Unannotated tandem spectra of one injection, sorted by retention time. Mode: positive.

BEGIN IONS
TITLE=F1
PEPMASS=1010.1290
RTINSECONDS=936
147.0090 41
149.0240 100
220.9920 48
222.1770 24
281.1291 28
344.9220 43
460.8951 68
534.8950 60
536.1251 40
595.9001 43
654.8670 44
656.0410 55
670.0230 38
729.1980 27
END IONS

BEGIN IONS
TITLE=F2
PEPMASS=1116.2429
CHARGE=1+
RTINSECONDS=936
149.0445 33
167.0552 37
221.0844 34
225.0425 29
239.0947 62
299.0614 45
360.0293 23
594.9359 23
609.9879 31
728.9199 49
729.9222 100
742.9732 39
743.9740 52
817.9911 27
END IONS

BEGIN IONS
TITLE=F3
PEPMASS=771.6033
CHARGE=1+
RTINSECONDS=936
362.8450 10
430.9650 21
431.9691 14
441.3641 12
442.2110 17
498.8710 18
499.8411 11
634.8781 26
635.9350 27
663.1180 14
664.1381 100
702.9230 10
703.8470 11
754.4920 18
END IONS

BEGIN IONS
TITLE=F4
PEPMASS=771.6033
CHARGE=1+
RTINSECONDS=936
115.9844 28
141.0370 32
167.9967 33
226.9508 100
311.2888 38
321.2983 40
348.8494 38
459.3130 43
463.1645 44
625.7415 47
664.1856 51
END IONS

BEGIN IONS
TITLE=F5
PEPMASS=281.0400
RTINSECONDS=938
73.0190 21
206.9410 7
229.9460 6
248.8210 5
249.2280 9
265.0960 100
266.8941 17
END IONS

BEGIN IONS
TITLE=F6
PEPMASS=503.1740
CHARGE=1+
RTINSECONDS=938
73.0820 36
147.0251 36
149.0170 50
220.8940 7
281.0380 100
298.9340 15
326.9830 28
340.9930 11
344.8970 26
359.1060 8
414.9930 9
END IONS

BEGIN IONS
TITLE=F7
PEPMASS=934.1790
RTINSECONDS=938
146.9960 68
148.9820 92
207.0610 22
221.1260 100
222.1700 28
280.8930 28
284.8881 20
460.9311 23
534.8260 24
535.9100 23
595.0630 32
595.9920 64
668.9921 36
669.9091 86
END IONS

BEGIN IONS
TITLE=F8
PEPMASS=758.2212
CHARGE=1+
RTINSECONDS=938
149.0445 7
167.0552 15
221.0840 13
225.0425 12
239.0947 22
281.0507 15
299.0616 100
341.0179 6
344.9761 7
355.0698 29
359.0283 46
415.0366 39
429.0888 30
503.1073 16
END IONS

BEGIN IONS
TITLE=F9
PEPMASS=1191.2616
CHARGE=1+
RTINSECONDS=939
892.9340 5
907.1400 5
980.0320 5
981.1160 22
995.1920 21
1067.0710 5
1068.3041 14
1069.1770 100
1070.2111 5
1083.2421 4
1083.8580 6
1085.1420 86
1086.1130 4
1157.1720 4
END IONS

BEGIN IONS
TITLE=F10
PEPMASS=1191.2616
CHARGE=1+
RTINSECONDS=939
167.0555 72
225.0424 45
239.0952 98
277.9715 30
285.0102 45
299.0613 81
355.0702 100
356.0723 53
366.2229 31
401.3563 28
463.1896 28
475.0054 33
804.9373 39
1033.1722 33
END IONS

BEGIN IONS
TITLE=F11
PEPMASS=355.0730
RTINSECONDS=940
73.0051 100
91.0620 5
266.9901 46
268.9301 11
284.9510 38
END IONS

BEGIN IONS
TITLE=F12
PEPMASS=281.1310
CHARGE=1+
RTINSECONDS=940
73.0631 23
207.1500 3
248.9580 14
255.1011 3
264.9651 100
265.8380 4
267.0001 24
END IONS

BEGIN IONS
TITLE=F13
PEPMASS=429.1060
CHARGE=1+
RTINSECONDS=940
73.0480 87
147.1271 23
149.0270 35
207.1670 4
225.0720 9
324.8630 30
341.0670 100
359.1001 15
END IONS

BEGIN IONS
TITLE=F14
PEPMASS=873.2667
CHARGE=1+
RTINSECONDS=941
91.0543 43
91.0579 42
112.0809 64
126.9470 65
139.1827 67
142.0410 67
166.7925 100
173.8783 92
228.8078 75
END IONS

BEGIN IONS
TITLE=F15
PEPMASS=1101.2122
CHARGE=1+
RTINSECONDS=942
818.9841 10
892.0640 8
893.0830 28
907.1151 24
907.5640 7
981.1180 99
994.3491 8
995.1400 52
1068.5031 7
1069.1770 100
1069.6111 7
1078.5990 9
1084.9761 24
1085.3721 14
END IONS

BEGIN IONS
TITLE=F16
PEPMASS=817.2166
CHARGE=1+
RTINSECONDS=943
283.0400 20
354.9791 30
355.9370 19
420.7130 29
478.8100 36
546.8541 35
614.7280 35
681.6201 29
682.0660 20
682.8091 70
742.7860 21
750.8030 100
800.6710 65
801.2120 20
END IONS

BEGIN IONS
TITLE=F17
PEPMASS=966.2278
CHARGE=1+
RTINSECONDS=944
355.0900 23
400.9920 13
429.1590 18
474.9780 14
489.1400 18
623.0960 13
637.0980 12
711.1721 22
757.0530 14
771.0790 39
845.1411 40
859.1580 24
933.1450 100
949.2690 26
END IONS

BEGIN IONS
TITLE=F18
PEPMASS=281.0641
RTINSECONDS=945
191.1320 9
248.8070 11
264.9550 100
266.7850 10
267.1160 41
269.0080 15
END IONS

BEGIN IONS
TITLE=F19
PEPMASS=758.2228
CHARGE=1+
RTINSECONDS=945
149.0445 10
167.0551 18
221.0843 7
225.0426 15
239.0947 22
281.0508 18
299.0615 100
341.0179 7
344.9762 7
355.0698 32
359.0284 54
415.0366 37
429.0886 33
503.1075 14
END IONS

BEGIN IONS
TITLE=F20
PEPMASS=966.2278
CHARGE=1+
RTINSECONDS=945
149.0445 32
167.0552 34
221.0845 22
225.0424 30
239.0944 98
299.0615 65
355.0696 100
359.0278 79
415.0363 38
418.9965 45
429.0900 31
489.0565 32
534.9699 36
668.9521 29
END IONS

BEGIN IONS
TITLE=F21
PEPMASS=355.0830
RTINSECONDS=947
73.0480 100
91.0231 7
266.9931 50
269.0840 11
285.0110 41
END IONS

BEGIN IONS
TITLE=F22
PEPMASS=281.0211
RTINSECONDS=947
73.0540 20
211.0780 3
248.9120 21
265.0110 100
266.7280 8
267.0970 14
END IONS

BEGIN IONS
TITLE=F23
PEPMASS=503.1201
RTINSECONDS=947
73.0161 18
147.0440 31
148.9830 67
221.0780 23
224.9160 9
281.0911 100
298.7060 5
299.0270 15
324.8841 11
326.9211 22
341.0410 24
345.0710 16
358.9971 9
415.0700 11
END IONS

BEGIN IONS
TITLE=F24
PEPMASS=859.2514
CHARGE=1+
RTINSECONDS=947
97.0259 47
100.1388 50
105.9027 53
147.0605 76
171.0786 80
172.9650 65
293.6780 89
360.0840 88
622.9315 100
700.3519 92
703.5669 85
782.0640 98
END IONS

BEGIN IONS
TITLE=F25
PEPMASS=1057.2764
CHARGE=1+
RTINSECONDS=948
759.0400 6
773.0770 5
846.1331 4
847.1630 24
921.1830 5
933.1300 7
934.2260 15
934.7410 5
935.2100 100
936.1810 6
950.2220 4
951.2020 29
951.8520 3
1023.2581 14
END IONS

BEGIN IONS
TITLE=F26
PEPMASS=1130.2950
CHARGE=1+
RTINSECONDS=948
429.0731 3
786.1531 5
832.0400 3
845.1310 4
846.1210 8
919.1500 4
920.1830 28
934.2040 8
1007.0950 8
1008.2451 100
1009.3220 6
1023.7230 7
1024.3120 36
END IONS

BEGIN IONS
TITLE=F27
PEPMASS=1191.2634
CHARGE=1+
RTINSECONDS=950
819.1160 5
893.0860 9
907.0820 11
979.0940 7
980.1100 6
981.1520 39
995.1060 13
1068.3010 25
1069.2240 100
1069.7991 5
1070.3051 11
1085.2240 29
1156.7750 5
1157.2621 17
END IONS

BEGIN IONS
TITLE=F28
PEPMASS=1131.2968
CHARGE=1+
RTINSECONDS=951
355.1570 6
759.2050 8
833.0310 5
847.2650 8
921.0541 29
928.7690 4
935.1021 13
939.3280 4
1007.2310 5
1007.9921 5
1009.0970 100
1009.6370 6
1010.1401 9
1025.2400 40
END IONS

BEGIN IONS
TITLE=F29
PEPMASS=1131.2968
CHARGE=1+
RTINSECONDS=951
157.8924 32
167.0553 47
170.1534 30
174.9443 28
184.8168 33
204.1788 33
205.0881 33
239.0948 100
299.0616 74
355.0691 52
898.5576 42
911.2673 42
END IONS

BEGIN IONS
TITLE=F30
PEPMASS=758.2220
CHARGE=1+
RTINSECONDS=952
248.9610 6
265.0091 10
267.0300 4
281.0510 100
299.0251 9
324.9380 6
326.9211 4
341.0300 26
355.0710 11
415.1190 19
429.1140 39
503.1150 60
END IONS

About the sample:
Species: Komagataella phaffii
Acquired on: Orbitrap ID-X
Sample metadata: method: reverse phase, positive mode, MSn (MS3) on Orbitrap ID-X; material: yeast cells
Data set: Komagataella phaffii lipids RP IDX
Repository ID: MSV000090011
